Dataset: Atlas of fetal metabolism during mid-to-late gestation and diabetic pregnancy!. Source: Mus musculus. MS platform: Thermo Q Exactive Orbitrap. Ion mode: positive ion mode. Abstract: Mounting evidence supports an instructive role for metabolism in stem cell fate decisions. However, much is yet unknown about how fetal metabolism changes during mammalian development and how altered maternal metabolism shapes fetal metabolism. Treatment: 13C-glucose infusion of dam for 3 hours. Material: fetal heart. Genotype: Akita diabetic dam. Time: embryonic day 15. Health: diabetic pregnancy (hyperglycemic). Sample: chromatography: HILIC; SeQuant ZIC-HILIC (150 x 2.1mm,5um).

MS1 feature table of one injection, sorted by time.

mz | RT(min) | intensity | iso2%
330.059 | 4.40 | 3.0e4 | -
298.186 | 4.40 | 2.7e4 | -
361.139 | 4.40 | 1.7e4 | -
326.280 | 4.40 | 1.4e4 | -
268.140 | 4.45 | 1.9e5 | -
200.176 | 4.45 | 1.0e5 | -
178.061 | 4.45 | 7.3e4 | -
117.139 | 4.45 | 6.2e4 | -
221.092 | 4.45 | 5.8e4 | -
487.222 | 4.45 | 4.1e4 | -
387.153 | 4.45 | 2.9e4 | -
231.143 | 4.45 | 1.7e4 | -
235.169 | 4.45 | 1.6e4 | -
216.058 | 4.45 | 1.4e4 | -
138.043 | 4.45 | 1.3e4 | -
197.165 | 4.45 | 1.2e4 | -
445.165 | 4.50 | 9.9e4 | -
159.028 | 4.50 | 8.6e4 | -
197.113 | 4.50 | 8.2e4 | -
204.163 | 4.50 | 7.4e4 | -
176.066 | 4.50 | 5.1e4 | -
319.140 | 4.50 | 4.4e4 | -
204.078 | 4.50 | 1.9e4 | -
339.621 | 4.50 | 1.7e4 | -
201.123 | 4.50 | 1.6e4 | -
232.129 | 4.50 | 1.4e4 | -
132.085 | 4.56 | 1.6e5 | -
204.046 | 4.56 | 1.1e5 | -
132.061 | 4.56 | 1.1e5 | -
76.076 | 4.56 | 7.5e4 | -
192.065 | 4.56 | 4.6e4 | -
132.090 | 4.56 | 2.9e4 | -
175.002 | 4.56 | 2.9e4 | -
384.067 | 4.56 | 2.6e4 | -
127.123 | 4.56 | 2.1e4 | -
186.087 | 4.56 | 2.0e4 | -
144.082 | 4.56 | 1.8e4 | -
509.204 | 4.56 | 1.6e4 | -
768.397 | 4.56 | 1.2e4 | -
204.115 | 4.61 | 2.0e5 | -
